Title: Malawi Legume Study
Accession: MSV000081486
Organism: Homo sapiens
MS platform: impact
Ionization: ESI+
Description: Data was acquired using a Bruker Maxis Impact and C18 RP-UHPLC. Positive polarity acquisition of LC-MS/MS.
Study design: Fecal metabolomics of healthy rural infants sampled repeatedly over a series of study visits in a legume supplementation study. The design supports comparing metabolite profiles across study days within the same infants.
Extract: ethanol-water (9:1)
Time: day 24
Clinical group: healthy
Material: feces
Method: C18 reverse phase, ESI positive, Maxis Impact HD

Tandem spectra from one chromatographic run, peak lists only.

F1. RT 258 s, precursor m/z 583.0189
80.0515 : 6.7
87.0416 : 13.5
89.0584 : 87.6
102.0666 : 42.9
124.0786 : 35.8
133.0843 : 100.0
134.0887 : 15.3
144.0748 : 11.3
146.0928 : 36.0
155.0978 : 22.5
156.0995 : 7.3
166.0906 : 8.9
168.1085 : 19.1
175.0931 : 11.6
177.1105 : 65.7
188.0960 : 7.7
190.1192 : 16.3
199.1246 : 21.7
210.1174 : 6.8
221.1350 : 13.2
232.1236 : 7.6
243.1560 : 5.9

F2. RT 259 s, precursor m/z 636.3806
80.0527 : 16.4
89.0584 : 100.0
102.0658 : 17.6
117.0886 : 20.7
124.0777 : 11.9
133.0845 : 56.3
146.0893 : 43.3
166.0866 : 39.8
177.1092 : 62.8
188.1007 : 30.5
210.1152 : 35.7
221.1380 : 44.1
232.1271 : 23.0
243.1465 : 13.6
254.1411 : 19.0
265.1455 : 18.7
276.1542 : 16.4
309.1714 : 16.4
320.1903 : 13.2
331.1696 : 13.0
613.3356 : 23.4
634.3613 : 13.9

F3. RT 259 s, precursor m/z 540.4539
80.0544 : 32.8
87.0413 : 15.6
89.0585 : 91.4
102.0674 : 38.3
117.0889 : 18.7
124.0792 : 55.1
133.0841 : 100.0
137.0599 : 11.1
144.0747 : 21.1
146.0925 : 36.5
163.0239 : 9.8
166.0873 : 22.6
168.1047 : 34.7
175.0902 : 11.4
177.1108 : 77.6
188.1024 : 25.0
199.1216 : 11.4
221.1356 : 20.4
225.1194 : 15.9
232.1254 : 11.4
276.1533 : 15.9
309.1857 : 10.9

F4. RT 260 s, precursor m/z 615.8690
80.0530 : 11.5
87.0432 : 14.5
89.0583 : 70.7
102.0660 : 36.6
117.0892 : 10.0
124.0796 : 49.5
131.0697 : 8.9
133.0844 : 100.0
144.0749 : 9.0
146.0921 : 36.9
155.0986 : 26.5
166.0881 : 10.5
168.1043 : 22.1
177.1099 : 66.3
178.1129 : 6.3
188.1015 : 7.6
190.1185 : 7.7
199.1226 : 21.1
210.1161 : 8.5
221.1365 : 30.4
243.1492 : 8.4
265.1615 : 9.9

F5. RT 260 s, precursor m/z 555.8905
80.0552 : 26.9
89.0582 : 100.0
102.0665 : 51.3
117.0910 : 12.4
124.0791 : 53.9
133.0843 : 89.4
144.0768 : 37.9
146.0896 : 26.5
152.0586 : 12.2
155.0974 : 15.6
166.0862 : 45.5
168.1052 : 28.5
177.1105 : 73.7
188.1021 : 43.3
193.1084 : 16.8
210.1147 : 27.1
221.1234 : 22.0
233.1268 : 16.8
236.1257 : 12.6
254.1381 : 27.2
265.1387 : 12.4
367.8700 : 12.4

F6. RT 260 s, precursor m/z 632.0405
80.0528 : 14.1
87.0428 : 12.1
89.0584 : 63.1
102.0665 : 39.4
117.0893 : 15.2
124.0792 : 38.7
133.0827 : 100.0
144.0744 : 11.0
146.0907 : 32.5
155.0973 : 18.0
166.0875 : 8.1
168.1035 : 22.5
177.1104 : 51.8
188.1004 : 14.9
190.1161 : 14.5
199.1243 : 18.2
210.1140 : 11.0
212.1327 : 8.7
221.1351 : 27.7
243.1462 : 9.9
254.1392 : 8.6
265.1618 : 12.5

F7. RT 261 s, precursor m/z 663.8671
80.0534 : 13.7
87.0424 : 23.3
89.0577 : 78.3
102.0659 : 20.1
113.0595 : 13.1
117.0878 : 13.3
124.0785 : 32.6
133.0839 : 100.0
144.0763 : 39.6
146.0922 : 27.4
166.0834 : 18.5
168.1080 : 25.2
177.1091 : 92.0
188.1018 : 41.7
190.1204 : 14.7
193.1098 : 21.5
201.1138 : 13.1
210.1176 : 17.3
221.1339 : 31.6
232.1263 : 46.7
254.1421 : 15.1
349.1853 : 13.5

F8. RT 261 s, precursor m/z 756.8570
89.0592 : 35.2
115.0730 : 13.9
124.0792 : 27.7
133.0829 : 77.1
144.0736 : 15.7
146.0907 : 36.1
166.0879 : 16.3
168.1060 : 27.7
175.0914 : 21.4
177.1113 : 100.0
199.1219 : 42.2
221.1375 : 13.5
230.1458 : 11.4
265.1605 : 29.2
309.1791 : 13.3
313.6613 : 12.0
323.8235 : 12.3
331.1679 : 20.5
347.6649 : 13.5
412.7415 : 10.5
753.0276 : 17.8
755.0661 : 11.7

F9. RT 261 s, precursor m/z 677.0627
80.0529 : 20.2
87.0426 : 20.1
89.0581 : 63.5
102.0666 : 22.9
117.0895 : 18.2
124.0793 : 19.1
133.0856 : 100.0
144.0755 : 22.3
146.0922 : 29.6
155.0927 : 14.7
166.0857 : 23.5
175.0948 : 13.8
177.1108 : 74.9
188.1027 : 28.1
199.1243 : 23.5
210.1120 : 24.5
221.1325 : 16.8
232.1279 : 25.4
243.1477 : 16.0
287.1628 : 22.4
337.0989 : 27.3
365.1311 : 67.2

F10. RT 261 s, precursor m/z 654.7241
80.0528 : 19.2
87.0416 : 11.8
89.0586 : 76.0
102.0663 : 28.7
124.0787 : 24.7
131.0674 : 13.9
133.0845 : 100.0
144.0751 : 12.9
146.0906 : 16.7
155.0974 : 8.6
166.0889 : 6.8
168.1031 : 12.8
177.1103 : 52.5
188.0974 : 11.4
199.1251 : 9.6
210.1130 : 10.8
221.1380 : 25.8
243.1501 : 6.6
265.1599 : 11.6
337.1003 : 67.5
338.1048 : 37.6
339.1061 : 8.3

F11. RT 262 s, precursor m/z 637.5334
80.0527 : 19.1
87.0436 : 21.0
89.0577 : 100.0
102.0670 : 40.0
113.0592 : 7.5
117.0864 : 10.6
124.0803 : 20.8
133.0828 : 97.7
134.0857 : 6.8
146.0890 : 22.0
155.0979 : 39.6
168.1026 : 7.4
177.1097 : 62.2
188.1019 : 16.4
190.1188 : 10.2
199.1213 : 16.0
221.1374 : 41.2
243.1460 : 19.7
254.1423 : 10.6
265.1605 : 12.9
287.1717 : 11.1
306.1481 : 7.2

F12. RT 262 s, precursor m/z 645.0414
80.0530 : 42.1
87.0428 : 25.5
89.0584 : 100.0
102.0678 : 40.5
115.0717 : 9.4
117.0894 : 24.2
124.0784 : 54.3
131.0696 : 14.6
133.0836 : 87.9
144.0768 : 18.0
146.0915 : 41.9
155.0976 : 35.9
166.0882 : 11.8
168.1020 : 25.8
175.0948 : 11.8
177.1093 : 87.6
190.1133 : 13.1
199.1210 : 21.6
219.1214 : 9.7
221.1341 : 60.5
243.1400 : 9.8
265.1628 : 14.3

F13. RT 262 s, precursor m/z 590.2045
80.0530 : 19.0
87.0413 : 9.4
89.0577 : 92.3
102.0669 : 26.5
107.0686 : 8.2
124.0785 : 15.2
133.0834 : 100.0
144.0733 : 17.3
146.0926 : 23.8
155.0972 : 15.0
166.0885 : 18.9
168.1052 : 27.0
177.1079 : 44.6
188.1010 : 14.6
190.1146 : 17.2
199.1213 : 11.6
210.1122 : 14.3
221.1381 : 17.7
232.1305 : 9.9
254.1409 : 17.9
265.1578 : 10.7
343.1612 : 13.1

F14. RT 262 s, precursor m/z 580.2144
80.0538 : 13.4
87.0426 : 20.5
89.0582 : 100.0
102.0659 : 29.4
124.0785 : 66.6
133.0837 : 93.7
144.0752 : 13.5
146.0911 : 21.4
155.0967 : 27.2
166.0900 : 7.8
168.1061 : 15.9
175.0903 : 6.8
177.1092 : 66.6
188.0992 : 11.7
190.1155 : 17.5
199.1244 : 7.8
203.1268 : 7.5
210.1166 : 11.3
221.1355 : 11.6
254.1418 : 7.0
276.1505 : 9.1
309.1761 : 6.9

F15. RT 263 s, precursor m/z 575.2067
80.0524 : 35.0
87.0422 : 11.9
89.0569 : 66.9
102.0668 : 30.6
115.0723 : 6.9
124.0793 : 36.4
133.0829 : 100.0
134.0862 : 9.0
144.0763 : 8.3
146.0912 : 21.1
155.0940 : 20.1
159.1034 : 9.7
166.0881 : 25.9
168.1083 : 9.4
175.0919 : 10.8
177.1085 : 48.1
199.1208 : 11.2
219.1188 : 7.2
221.1326 : 23.1
235.7941 : 7.3
298.1546 : 9.1
437.2271 : 7.6

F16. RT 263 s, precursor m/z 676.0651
80.0550 : 27.5
87.0443 : 24.5
89.0571 : 100.0
102.0664 : 30.0
124.0781 : 28.7
131.0676 : 19.4
133.0833 : 66.7
144.0742 : 9.9
146.0902 : 14.9
168.1043 : 32.3
177.1098 : 63.0
188.1003 : 16.6
210.1137 : 19.6
221.1153 : 10.8
221.1381 : 29.2
243.1474 : 21.1
265.1591 : 15.8
276.1474 : 11.4
283.1759 : 12.6
298.1617 : 11.8
309.1862 : 15.9
365.1300 : 24.0

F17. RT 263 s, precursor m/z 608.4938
80.0527 : 46.0
89.0575 : 83.4
117.0885 : 21.3
124.0775 : 38.4
133.0846 : 100.0
144.0729 : 15.2
146.0936 : 56.7
166.0860 : 20.9
168.1042 : 22.8
177.1087 : 42.9
188.0957 : 30.6
199.1230 : 28.7
207.7872 : 17.7
210.1109 : 14.4
219.1157 : 13.3
221.1369 : 48.3
232.1275 : 20.5
235.7907 : 17.3
254.1365 : 18.5
293.1580 : 14.2
437.2280 : 13.6
450.7485 : 12.5

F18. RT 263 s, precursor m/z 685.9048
80.0511 : 12.9
87.0292 : 13.9
87.0433 : 15.5
89.0580 : 100.0
102.0660 : 15.0
117.0901 : 25.3
124.0772 : 30.3
131.0647 : 15.0
133.0838 : 77.2
155.0949 : 32.2
166.0890 : 11.7
168.1058 : 23.2
177.1086 : 89.9
188.0930 : 10.8
190.1151 : 22.5
199.1248 : 26.8
210.1121 : 19.0
212.1273 : 15.5
221.1384 : 22.5
243.1542 : 23.0
265.1559 : 16.4
276.1520 : 16.9

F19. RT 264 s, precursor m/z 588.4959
80.0531 : 30.3
89.0578 : 81.3
90.0611 : 13.6
102.0661 : 59.3
117.0895 : 15.7
124.0813 : 41.2
133.0830 : 100.0
144.0753 : 12.1
146.0941 : 40.4
155.0922 : 17.4
166.0874 : 38.7
168.1051 : 18.9
175.0955 : 12.1
177.1107 : 88.6
199.1197 : 12.6
221.1345 : 51.6
265.1608 : 20.3
295.6792 : 12.1
337.1013 : 11.4
343.1554 : 20.6
371.2177 : 13.8
579.1708 : 12.1

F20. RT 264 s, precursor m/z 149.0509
95.0395 : 14.9
105.0302 : 100.0
122.0173 : 20.7
132.0019 : 14.0
141.9513 : 25.6

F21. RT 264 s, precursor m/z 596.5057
80.0529 : 22.5
87.0433 : 10.2
89.0576 : 46.0
102.0663 : 21.9
117.0900 : 7.4
124.0764 : 27.7
133.0838 : 100.0
146.0898 : 20.9
155.0960 : 16.5
166.0875 : 8.5
177.1085 : 22.2
190.1175 : 8.6
199.1250 : 8.2
207.1054 : 8.6
208.1156 : 7.7
221.1333 : 24.1
232.1233 : 7.0
243.1485 : 14.9
265.1486 : 9.2
279.8146 : 9.6
283.1592 : 8.2
316.3759 : 7.2

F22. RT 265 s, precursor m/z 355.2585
82.0746 : 9.5
95.0474 : 11.0
124.9932 : 9.2
138.0648 : 10.4
147.1174 : 10.7
148.8652 : 8.3
169.0953 : 15.2
175.0823 : 10.7
181.1249 : 11.3
186.9998 : 8.9
189.1526 : 10.1
213.1549 : 10.4
216.1707 : 9.2
227.0474 : 10.1
228.1354 : 8.6
241.1441 : 11.3
254.2022 : 10.1
262.0716 : 8.9
285.1662 : 15.8
348.3969 : 10.7
353.2370 : 9.5
355.2583 : 100.0

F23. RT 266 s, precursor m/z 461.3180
118.0865 : 4.2
136.1194 : 4.3
138.0677 : 4.2
184.9355 : 3.2
185.1347 : 3.4
207.0618 : 3.7
215.1368 : 4.6
221.1128 : 3.1
236.0633 : 3.1
239.8565 : 3.7
241.0613 : 3.9
290.8767 : 3.8
333.0991 : 3.4
337.0982 : 6.1
353.1702 : 3.2
370.0937 : 3.3
386.3906 : 3.3
409.2502 : 3.3
424.8267 : 3.4
458.8084 : 5.5
459.2309 : 3.4
461.3168 : 100.0

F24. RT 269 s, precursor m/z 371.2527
83.0414 : 7.4
109.0954 : 5.8
145.1006 : 6.7
159.1112 : 11.2
178.9986 : 6.1
183.1081 : 5.9
214.0486 : 6.8
235.2379 : 5.6
245.1510 : 6.1
260.1670 : 7.2
261.1786 : 6.7
262.1963 : 6.8
267.2358 : 6.5
272.0075 : 6.7
346.1242 : 6.5
347.0153 : 6.7
347.9404 : 6.1
348.9993 : 7.6
353.2443 : 20.2
355.2614 : 19.5
369.3452 : 7.4
371.2508 : 100.0

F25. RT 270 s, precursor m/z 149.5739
93.0691 : 17.5
99.0319 : 12.3
105.0313 : 100.0
118.0487 : 21.4
121.9629 : 14.3
131.9818 : 19.5
132.9594 : 19.5
140.9466 : 15.6

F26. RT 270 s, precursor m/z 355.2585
81.0687 : 4.9
119.0828 : 10.8
134.0205 : 4.1
134.1041 : 5.1
145.0982 : 6.9
149.0927 : 4.3
156.1018 : 5.9
172.1139 : 4.1
199.1419 : 4.4
207.1326 : 5.9
209.1276 : 7.2
211.1476 : 5.9
213.1555 : 18.5
214.1666 : 4.4
239.1770 : 9.1
245.1435 : 4.7
247.1653 : 5.7
249.1758 : 4.9
255.2035 : 4.9
260.9735 : 4.1
337.2441 : 5.1
355.2565 : 100.0

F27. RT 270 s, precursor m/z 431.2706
84.0408 : 2.2
95.0659 : 2.1
145.0994 : 1.9
146.1042 : 1.8
161.0683 : 2.2
184.0969 : 1.9
186.1314 : 2.3
218.9524 : 1.9
221.1442 : 1.8
236.1706 : 1.9
309.0840 : 2.0
325.1274 : 2.0
330.9346 : 2.0
355.2603 : 2.1
367.1216 : 1.9
381.7046 : 2.7
386.2402 : 2.5
402.6923 : 1.9
410.2357 : 2.0
415.0475 : 2.3
429.2547 : 7.4
431.2719 : 100.0

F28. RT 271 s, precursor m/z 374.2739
119.0817 : 4.5
143.0848 : 7.1
145.0984 : 8.1
159.1138 : 9.9
161.1296 : 4.7
171.1126 : 6.3
183.1139 : 4.6
185.1277 : 5.0
197.1287 : 4.8
199.1457 : 7.4
200.1519 : 6.0
213.1586 : 9.8
239.1763 : 8.4
245.1500 : 7.4
247.1663 : 5.0
254.1977 : 5.6
273.1813 : 4.5
319.2375 : 6.7
337.2478 : 7.7
355.2586 : 100.0
356.2616 : 31.1
374.2710 : 13.4

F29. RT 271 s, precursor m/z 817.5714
199.1440 : 2.3
213.1598 : 4.2
245.1495 : 5.1
247.1657 : 2.0
261.1790 : 2.1
273.1808 : 2.2
337.2470 : 4.5
355.2580 : 100.0
356.2617 : 25.5
357.2644 : 4.5
373.2678 : 51.0
374.2713 : 13.6
375.2751 : 3.3
391.2782 : 4.3
799.5609 : 3.8
800.5628 : 3.3
817.5703 : 17.6

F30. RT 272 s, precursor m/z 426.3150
157.0990 : 2.3
159.1135 : 2.6
185.1282 : 4.5
199.1439 : 4.9
213.1604 : 8.8
227.1753 : 2.6
239.1735 : 4.9
245.1483 : 4.0
247.1668 : 2.8
319.2356 : 2.6
337.2472 : 3.8
355.2570 : 100.0
356.2625 : 25.6
357.2610 : 2.7
373.2208 : 3.2
373.2686 : 43.0
374.2721 : 9.5
391.2796 : 4.3
410.2502 : 2.4
411.2129 : 6.8
412.2216 : 2.3
426.3123 : 10.0

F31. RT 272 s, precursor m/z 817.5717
199.1463 : 2.0
213.1618 : 4.3
245.1483 : 3.2
254.1981 : 2.3
261.1766 : 2.3
337.2480 : 3.7
355.2581 : 100.0
356.2617 : 25.7
357.2652 : 2.6
373.2687 : 56.8
374.2709 : 16.5
375.2760 : 2.6
391.2798 : 4.7
799.5587 : 6.7
800.5651 : 3.0
817.5743 : 22.6

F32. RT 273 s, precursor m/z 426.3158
133.0972 : 4.3
147.1096 : 3.1
159.1180 : 5.2
173.1288 : 3.6
186.1368 : 4.3
213.1581 : 10.3
222.0979 : 2.8
245.1528 : 4.8
259.1674 : 3.7
265.1232 : 3.0
287.2012 : 3.5
301.2255 : 3.9
337.2408 : 3.6
355.1976 : 4.4
355.2574 : 100.0
356.2599 : 22.9
357.2697 : 4.1
373.2673 : 53.4
374.2732 : 8.8
391.2773 : 7.9
411.2095 : 7.1
426.3146 : 11.4

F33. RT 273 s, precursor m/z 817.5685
159.1160 : 4.0
175.1089 : 5.5
177.1093 : 4.1
230.1727 : 3.8
259.1562 : 3.4
261.1808 : 6.0
273.1893 : 3.7
302.9059 : 3.6
313.2094 : 3.3
337.2541 : 7.1
355.2577 : 100.0
356.2661 : 21.4
373.2675 : 56.3
374.2715 : 16.8
375.2755 : 3.7
390.9037 : 3.1
391.2815 : 5.3
474.1465 : 4.6
608.9732 : 3.4
741.7614 : 3.2
807.3246 : 3.2
817.5663 : 19.3

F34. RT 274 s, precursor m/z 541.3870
117.0887 : 100.0
121.0654 : 7.3
159.0316 : 7.3
175.1292 : 27.9
175.9011 : 7.5
201.0559 : 6.8
217.0273 : 6.3
233.1701 : 18.7
262.1035 : 6.3
291.2071 : 6.3
327.1639 : 8.2
333.0284 : 5.9
345.0208 : 8.0
373.0880 : 12.9
407.3015 : 14.3
415.0463 : 9.8
441.3452 : 6.6
465.2259 : 8.0
465.2473 : 9.6
469.3756 : 6.3
493.8772 : 7.7
497.0880 : 6.8

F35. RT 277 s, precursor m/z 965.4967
137.0089 : 1.7
169.0498 : 1.9
177.1604 : 1.7
185.0398 : 1.9
243.1464 : 1.8
299.0697 : 4.0
331.0966 : 10.4
332.0976 : 1.7
415.1196 : 4.1
427.1056 : 1.8
445.1210 : 9.7
481.3854 : 2.5
507.1221 : 14.2
508.1245 : 4.1
525.1345 : 5.4
526.1401 : 3.1
538.9091 : 1.9
611.3210 : 2.0
624.2789 : 1.9
921.1500 : 2.0
962.9766 : 2.2
965.4970 : 100.0

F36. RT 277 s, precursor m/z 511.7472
107.0830 : 4.1
123.1147 : 4.1
132.0100 : 4.4
147.1129 : 4.4
157.1080 : 4.7
161.1296 : 5.5
175.1534 : 7.5
237.0221 : 5.0
242.7352 : 4.1
279.0341 : 10.2
280.0586 : 7.2
335.0193 : 4.8
355.2598 : 4.1
401.9937 : 4.9
425.0915 : 9.5
430.8080 : 4.1
481.0742 : 12.3
491.7500 : 10.0
500.2385 : 100.0
500.7467 : 35.2
501.2408 : 9.6
501.7476 : 7.5

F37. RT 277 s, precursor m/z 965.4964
169.0378 : 2.0
245.0630 : 3.0
299.0772 : 2.1
331.0894 : 4.1
346.9331 : 2.6
415.1160 : 4.1
427.1187 : 2.3
445.1285 : 4.4
446.1191 : 2.6
475.9806 : 2.4
479.1248 : 3.1
481.1287 : 2.1
481.3565 : 2.5
489.1165 : 3.9
507.1296 : 24.0
508.1242 : 3.0
545.7840 : 2.1
557.2360 : 2.1
657.4055 : 2.1
691.3668 : 3.0
897.6315 : 2.1
965.4972 : 100.0

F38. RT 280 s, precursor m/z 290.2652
90.9773 : 5.4
92.0421 : 6.3
122.0727 : 4.3
142.9966 : 4.5
205.0107 : 5.4
218.0407 : 7.0
233.0210 : 4.5
242.2461 : 51.3
249.1438 : 4.5
275.0710 : 5.0
285.0543 : 5.0
288.2263 : 5.2
290.2636 : 100.0

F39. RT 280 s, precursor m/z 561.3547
84.0780 : 5.3
107.0456 : 6.7
130.0378 : 7.2
133.0815 : 6.0
159.0243 : 6.5
177.1075 : 5.6
185.7896 : 8.8
216.0782 : 6.0
222.1278 : 5.6
245.1193 : 6.5
295.2937 : 6.5
334.0910 : 7.9
337.1059 : 11.9
365.2452 : 5.6
366.2309 : 7.0
498.8436 : 5.8
506.2261 : 7.9
508.1168 : 5.6
509.0456 : 6.5
532.4728 : 6.7
559.3109 : 7.2
561.3585 : 100.0

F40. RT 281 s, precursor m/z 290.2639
98.9865 : 3.4
118.0869 : 5.8
130.0779 : 7.4
215.0273 : 6.8
227.0786 : 6.0
229.2402 : 6.0
242.2425 : 18.4
243.2497 : 13.0
246.1274 : 5.8
266.9066 : 5.4
274.8505 : 5.8
288.2162 : 4.4
290.2660 : 100.0

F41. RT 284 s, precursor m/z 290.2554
85.0620 : 22.9
90.9627 : 17.6
99.1139 : 19.1
122.0789 : 18.3
123.0132 : 20.6
158.0190 : 18.3
165.1229 : 16.8
177.0168 : 19.1
183.0327 : 19.1
188.0452 : 16.0
211.0305 : 18.3
213.9914 : 19.1
230.0874 : 26.0
231.9500 : 21.4
233.0733 : 37.4
240.0528 : 25.2
242.2050 : 28.2
242.2457 : 100.0
243.2500 : 16.0
244.0538 : 15.3
272.1290 : 16.8
275.1526 : 16.8

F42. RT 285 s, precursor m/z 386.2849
83.0849 : 4.0
90.9198 : 6.5
95.0830 : 6.8
109.1004 : 10.9
110.1037 : 4.3
111.0747 : 4.1
131.0036 : 4.1
147.1159 : 6.1
165.1593 : 6.8
183.1718 : 4.3
185.1322 : 6.6
190.1638 : 5.3
220.1400 : 4.6
229.1930 : 4.5
303.1320 : 5.1
327.1571 : 4.8
341.0328 : 6.1
367.2542 : 4.5
370.0090 : 6.3
377.6924 : 5.8
384.2794 : 6.3
386.2864 : 100.0

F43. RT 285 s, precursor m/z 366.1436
111.1182 : 66.7
119.0854 : 58.3
123.1152 : 80.5
143.0697 : 61.1
149.1301 : 55.6
154.0573 : 77.8
172.1362 : 77.8
175.1466 : 77.8
183.0939 : 77.8
213.0065 : 61.1
221.0676 : 66.7
227.0583 : 75.0
247.2431 : 69.5
255.2089 : 58.3
263.1151 : 72.2
283.0044 : 80.5
296.1562 : 61.1
301.0816 : 80.5
303.1351 : 91.7
327.0817 : 55.6
333.1687 : 72.2
341.2430 : 100.0

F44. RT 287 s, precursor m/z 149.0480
83.9771 : 15.0
105.0314 : 100.0

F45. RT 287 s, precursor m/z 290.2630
88.0753 : 9.9
90.9654 : 4.4
102.8798 : 3.5
118.0816 : 4.6
177.0062 : 4.1
182.9071 : 3.1
193.0441 : 4.1
207.0239 : 3.7
220.0009 : 5.9
220.9283 : 5.2
228.2300 : 3.1
229.2323 : 3.3
241.0696 : 3.1
242.2153 : 5.2
242.2436 : 12.2
243.2519 : 5.3
247.1296 : 3.7
255.0584 : 4.1
272.2393 : 4.4
273.2594 : 3.9
290.2657 : 100.0

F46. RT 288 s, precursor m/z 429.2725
93.0679 : 4.9
177.0163 : 4.2
181.9884 : 5.4
215.0297 : 4.7
221.2611 : 7.0
248.1499 : 5.1
258.1355 : 6.8
269.1236 : 5.8
280.0438 : 4.4
311.1782 : 7.9
325.1610 : 5.4
334.9085 : 5.4
359.0056 : 6.3
374.1251 : 5.4
389.9460 : 7.5
391.1571 : 8.9
407.0566 : 11.2
412.2982 : 10.5
413.3025 : 14.3
414.2960 : 5.8
427.1328 : 4.2
429.2755 : 100.0

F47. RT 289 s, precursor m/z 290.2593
118.0867 : 36.7
137.1282 : 26.6
143.1141 : 22.8
162.9857 : 24.1
178.9996 : 26.6
203.0363 : 58.2
213.9762 : 22.8
215.0172 : 32.9
218.0461 : 20.2
225.9964 : 68.4
242.2412 : 100.0
243.2573 : 29.1
245.1348 : 43.0
248.1436 : 21.5
248.2526 : 27.8
253.9258 : 35.4
260.1165 : 30.4
261.1062 : 45.6
268.1175 : 40.5
288.2600 : 38.0

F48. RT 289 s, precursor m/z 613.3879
117.0899 : 11.2
124.0790 : 9.0
128.0627 : 6.6
162.1085 : 6.8
177.1516 : 9.2
179.0660 : 6.6
216.9164 : 7.6
249.0730 : 9.4
259.2152 : 7.4
285.2274 : 7.2
365.3160 : 41.7
383.3271 : 100.0
384.3277 : 23.9
401.3316 : 19.8
402.3343 : 8.6
403.6916 : 7.8
511.1963 : 8.0
541.3453 : 7.4
559.3492 : 23.0
577.3599 : 16.4
579.3793 : 7.0
596.3962 : 8.2

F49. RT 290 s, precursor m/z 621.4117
243.9388 : 9.6
244.9254 : 7.1
245.9340 : 16.9
247.9307 : 8.9
267.9371 : 7.6
269.9319 : 10.7
274.9305 : 6.9
287.9449 : 13.5
288.9247 : 7.2
289.9391 : 13.7
309.9438 : 6.8
331.9518 : 16.9
393.9638 : 23.6
413.9701 : 8.1
415.9638 : 6.7
455.9826 : 17.6
457.9784 : 7.4
475.9879 : 8.1
477.9810 : 14.9
540.0033 : 27.3
558.0085 : 12.8
621.4125 : 100.0

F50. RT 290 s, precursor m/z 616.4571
117.0884 : 50.5
175.1319 : 41.1
182.9695 : 26.0
227.9236 : 19.8
241.9384 : 20.8
243.9378 : 66.7
245.9362 : 41.1
267.9359 : 37.0
288.9303 : 23.4
290.9214 : 31.2
331.9552 : 25.5
332.9333 : 21.4
351.9495 : 22.4
365.3152 : 29.2
378.4084 : 27.6
383.3240 : 67.2
401.3333 : 22.4
477.9805 : 53.1
539.9980 : 60.4
599.4363 : 64.1
600.4393 : 27.1
616.4561 : 100.0

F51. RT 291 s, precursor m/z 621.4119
212.9132 : 4.3
243.9394 : 3.9
245.9329 : 9.3
247.9281 : 3.6
254.9214 : 4.0
265.9421 : 4.5
269.9368 : 3.5
285.9501 : 4.1
287.9437 : 5.7
289.9391 : 7.3
290.9245 : 5.0
349.9615 : 4.5
351.9556 : 4.1
391.9701 : 4.1
393.9603 : 8.0
415.9731 : 3.7
455.9752 : 3.6
475.9864 : 6.7
477.9802 : 7.6
539.9994 : 21.6
558.0074 : 6.3
621.4109 : 100.0

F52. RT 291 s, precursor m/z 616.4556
117.0868 : 46.1
175.1318 : 66.7
208.9601 : 48.9
243.9390 : 50.3
245.9324 : 91.5
265.9376 : 45.4
267.9381 : 46.1
285.9500 : 28.4
289.9329 : 29.1
291.2123 : 28.4
309.9467 : 49.6
328.9524 : 27.0
333.9489 : 27.0
350.9400 : 27.7
383.3240 : 42.6
393.9641 : 81.5
479.0012 : 28.4
539.9974 : 47.5
550.0048 : 30.5
558.0135 : 42.6
599.4222 : 25.5
616.4547 : 100.0

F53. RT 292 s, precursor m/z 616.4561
125.9881 : 38.1
175.1344 : 66.7
194.7770 : 36.5
234.1772 : 34.9
243.9393 : 100.0
245.9300 : 59.5
246.9164 : 56.3
248.9100 : 38.9
269.9298 : 38.9
287.9421 : 58.0
289.9400 : 77.0
290.9225 : 35.7
291.9488 : 38.1
311.9456 : 67.5
331.9496 : 42.1
371.9675 : 43.7
383.3286 : 42.1
393.9638 : 50.0
455.9766 : 56.3
558.0081 : 34.1
599.4327 : 65.9
616.4570 : 67.5

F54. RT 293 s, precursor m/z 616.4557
170.9676 : 37.7
227.9225 : 39.9
243.9327 : 100.0
245.9325 : 55.8
246.9161 : 39.9
247.9271 : 45.6
265.9406 : 44.2
267.9397 : 33.3
269.9349 : 50.7
285.9473 : 34.1
287.9508 : 33.3
290.9243 : 35.5
301.1226 : 40.6
309.9503 : 60.1
331.9442 : 57.2
337.0996 : 43.5
349.9576 : 31.1
393.9648 : 71.0
539.9898 : 65.9
558.0090 : 49.3
599.4254 : 34.1
616.4474 : 80.4

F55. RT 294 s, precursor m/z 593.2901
120.0798 : 16.0
146.0585 : 58.3
177.0989 : 15.1
203.0797 : 33.6
227.1851 : 10.6
282.1068 : 12.6
327.1372 : 15.1
328.1322 : 14.6
329.2170 : 17.9
343.1642 : 9.8
344.1642 : 12.3
355.2006 : 19.3
356.1574 : 19.3
362.7834 : 10.9
384.1550 : 52.6
385.1610 : 14.0
410.7804 : 10.1
412.2130 : 10.6
475.0939 : 10.4
509.2133 : 9.8
591.3167 : 35.6
593.2899 : 100.0

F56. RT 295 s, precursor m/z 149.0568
77.0413 : 3.8
98.9738 : 4.6
105.0304 : 16.2
112.0752 : 4.3
131.0771 : 5.5
149.0578 : 100.0

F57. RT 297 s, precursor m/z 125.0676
81.0303 : 28.9
83.0581 : 21.2
125.0690 : 100.0

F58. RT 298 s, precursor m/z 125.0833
84.9581 : 100.0
107.0595 : 97.6
116.9714 : 58.5

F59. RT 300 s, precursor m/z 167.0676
82.0264 : 6.6
84.0443 : 10.0
84.9590 : 100.0
95.0477 : 9.0
102.9689 : 5.5
109.0616 : 7.6
119.0281 : 11.8
121.0767 : 8.6
124.0854 : 42.9
125.0668 : 8.3
125.9849 : 26.0
131.0030 : 8.0
131.0816 : 8.3
143.9981 : 46.0
150.9901 : 7.6
151.0131 : 13.5
155.0340 : 21.4
162.0056 : 15.6
162.0417 : 8.0
163.0106 : 12.5
167.0698 : 9.7

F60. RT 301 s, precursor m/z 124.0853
123.0740 : 6.0
123.0947 : 16.2
123.1144 : 4.8
124.0372 : 14.8
124.0852 : 100.0
124.1063 : 5.2

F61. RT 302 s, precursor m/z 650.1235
178.1626 : 3.3
184.0733 : 3.4
247.0998 : 3.7
276.0893 : 8.1
312.0623 : 3.7
327.0763 : 12.2
337.1001 : 100.0
338.1065 : 17.2
340.0826 : 3.6
346.0316 : 18.7
348.0268 : 11.0
350.0312 : 7.6
419.1177 : 4.6
421.1120 : 3.6
454.0843 : 31.7
455.0868 : 9.9
455.9862 : 4.7
456.0894 : 22.8
457.0872 : 9.1
458.0823 : 8.0
648.1196 : 27.7
650.1253 : 9.3

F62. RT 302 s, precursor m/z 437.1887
149.1316 : 3.0
161.0996 : 3.7
162.1314 : 3.3
170.8979 : 3.0
184.0159 : 5.4
199.0673 : 4.2
199.9865 : 4.4
203.1013 : 3.3
230.0501 : 3.4
232.9263 : 3.1
279.6887 : 3.4
302.9629 : 3.1
314.2562 : 4.7
337.9464 : 3.5
347.3266 : 3.8
357.3476 : 3.1
381.3103 : 4.4
391.1382 : 3.7
416.2948 : 4.3
419.2942 : 3.1
433.1584 : 3.1
437.1886 : 100.0

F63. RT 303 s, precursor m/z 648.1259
175.0932 : 4.3
276.0880 : 10.7
280.1446 : 4.3
293.1136 : 4.5
312.0678 : 4.4
327.0768 : 9.9
328.0815 : 8.3
329.0723 : 7.4
337.1028 : 100.0
338.1035 : 22.8
340.0844 : 6.2
346.0260 : 34.6
347.0333 : 20.0
348.0299 : 26.2
383.1371 : 4.9
454.0832 : 42.2
455.0952 : 13.0
456.0807 : 40.7
457.0872 : 19.4
458.0722 : 6.6
646.1092 : 4.4
648.1241 : 37.6
